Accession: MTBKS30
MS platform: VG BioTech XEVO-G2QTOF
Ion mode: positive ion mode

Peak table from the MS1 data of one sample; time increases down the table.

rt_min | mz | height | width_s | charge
0.06 | 149.938 | 1.3e2 | 1 | -
0.07 | 184.982 | 2.6e2 | 3 | -
0.07 | 139.965 | 2.3e2 | 4 | -
0.07 | 154.970 | 1.4e2 | 2 | -
0.09 | 145.929 | 3.2e2 | 3 | -
0.09 | 149.928 | 1.2e2 | 3 | -
0.10 | 147.932 | 1.2e2 | 2 | -
0.11 | 159.962 | 2.6e2 | 3 | -
0.11 | 171.991 | 2.3e2 | 2 | -
0.12 | 147.929 | 1.4e2 | 5 | -
0.12 | 107.954 | 1.6e2 | 2 | -
0.12 | 145.955 | 1.4e2 | 3 | -
0.12 | 156.968 | 1.3e2 | 2 | -
0.13 | 184.988 | 2.6e2 | 7 | -
0.13 | 145.925 | 2.3e2 | 3 | -
0.13 | 158.009 | 2.6e2 | 2 | -
0.13 | 96.961 | 2.2e2 | 3 | -
0.14 | 154.965 | 1.3e2 | 5 | -
0.14 | 149.931 | 1.3e2 | 2 | -
0.15 | 182.960 | 1.6e2 | 4 | -
0.15 | 139.967 | 1.6e2 | 5 | -
0.15 | 136.953 | 1.2e2 | 6 | -
0.15 | 143.961 | 3.4e2 | 4 | -
0.16 | 142.965 | 2.4e2 | 2 | -
0.17 | 158.000 | 2.3e2 | 6 | -
0.17 | 156.967 | 2.0e2 | 14 | -
0.20 | 159.967 | 4.2e2 | 10 | -
0.20 | 117.938 | 2.8e2 | 5 | -
0.22 | 143.957 | 3.0e2 | 8 | -
0.23 | 163.936 | 2.0e2 | 2 | 1
0.23 | 107.953 | 1.6e2 | 3 | -
0.23 | 169.975 | 1.3e2 | 2 | -
0.24 | 187.962 | 1.3e2 | 2 | -
0.24 | 171.993 | 1.6e2 | 3 | -
0.25 | 158.004 | 3.1e2 | 3 | 1
0.25 | 184.985 | 3.0e2 | 2 | -
0.25 | 96.960 | 2.5e2 | 3 | -
0.26 | 97.966 | 2.0e2 | 2 | -
0.26 | 157.997 | 1.6e2 | 3 | -
0.27 | 142.961 | 3.1e2 | 2 | -
0.27 | 156.962 | 1.3e2 | 3 | -
0.28 | 113.962 | 3.8e2 | 3 | -
0.28 | 128.966 | 1.5e2 | 3 | -
0.29 | 159.967 | 4.3e2 | 3 | -
0.29 | 145.956 | 1.6e2 | 5 | -
0.29 | 130.007 | 2.1e2 | 2 | -
0.30 | 146.936 | 1.6e2 | 4 | -
0.30 | 163.945 | 1.5e2 | 5 | -
0.31 | 182.961 | 1.9e2 | 4 | -
0.31 | 102.010 | 1.2e2 | 2 | -
0.32 | 117.934 | 3.2e2 | 3 | -
0.32 | 145.930 | 3.5e2 | 3 | -
0.32 | 154.967 | 1.6e2 | 4 | -
0.35 | 184.989 | 2.4e2 | 3 | -
0.35 | 107.951 | 1.8e2 | 4 | -
0.36 | 159.972 | 3.5e2 | 5 | -
0.38 | 136.949 | 1.2e2 | 4 | -
0.38 | 159.963 | 3.7e2 | 2 | -
0.39 | 140.993 | 1.3e2 | 1 | -
0.39 | 186.965 | 1.8e2 | 2 | -
0.40 | 163.940 | 3.7e2 | 3 | -
0.40 | 145.956 | 1.6e2 | 3 | -
0.41 | 97.968 | 2.5e2 | 2 | -
0.42 | 118.945 | 3.1e2 | 3 | -
0.42 | 158.000 | 2.4e2 | 4 | -
0.42 | 149.933 | 1.2e2 | 7 | -
0.42 | 184.959 | 1.2e2 | 3 | -
0.43 | 156.963 | 2.0e2 | 3 | -
0.44 | 145.925 | 1.2e2 | 2 | -
0.44 | 159.963 | 2.9e2 | 2 | -
0.44 | 184.986 | 1.9e2 | 6 | -
0.45 | 118.941 | 3.9e2 | 2 | -
0.45 | 139.961 | 2.9e2 | 1 | -
0.45 | 145.951 | 1.4e2 | 2 | -
0.45 | 154.966 | 1.2e2 | 7 | -
0.46 | 113.961 | 2.2e2 | 2 | -
0.46 | 161.969 | 1.6e2 | 6 | -
0.47 | 97.964 | 1.2e2 | 4 | -
0.47 | 159.967 | 3.8e2 | 10 | -
0.50 | 158.003 | 3.6e2 | 3 | -
0.50 | 139.965 | 2.5e2 | 4 | -
0.50 | 182.965 | 1.6e2 | 5 | -
0.50 | 145.955 | 1.3e2 | 4 | -
0.51 | 130.008 | 1.6e2 | 6 | -
0.51 | 147.929 | 1.3e2 | 5 | -
0.52 | 143.959 | 3.9e2 | 9 | -
0.52 | 184.990 | 1.9e2 | 4 | -
0.53 | 117.934 | 2.8e2 | 5 | -
0.53 | 186.978 | 1.9e2 | 4 | -
0.54 | 113.962 | 3.1e2 | 2 | -
0.54 | 156.966 | 2.3e2 | 10 | -
0.54 | 102.013 | 1.3e2 | 4 | -
0.54 | 131.967 | 1.7e2 | 3 | -
0.54 | 128.974 | 1.3e2 | 2 | -
0.55 | 145.927 | 2.3e2 | 3 | -
0.56 | 171.992 | 1.9e2 | 2 | -
0.56 | 149.930 | 1.5e2 | 2 | -
0.57 | 147.931 | 1.5e2 | 3 | -
0.57 | 107.951 | 2.6e2 | 4 | -
0.58 | 184.994 | 1.2e2 | 2 | -
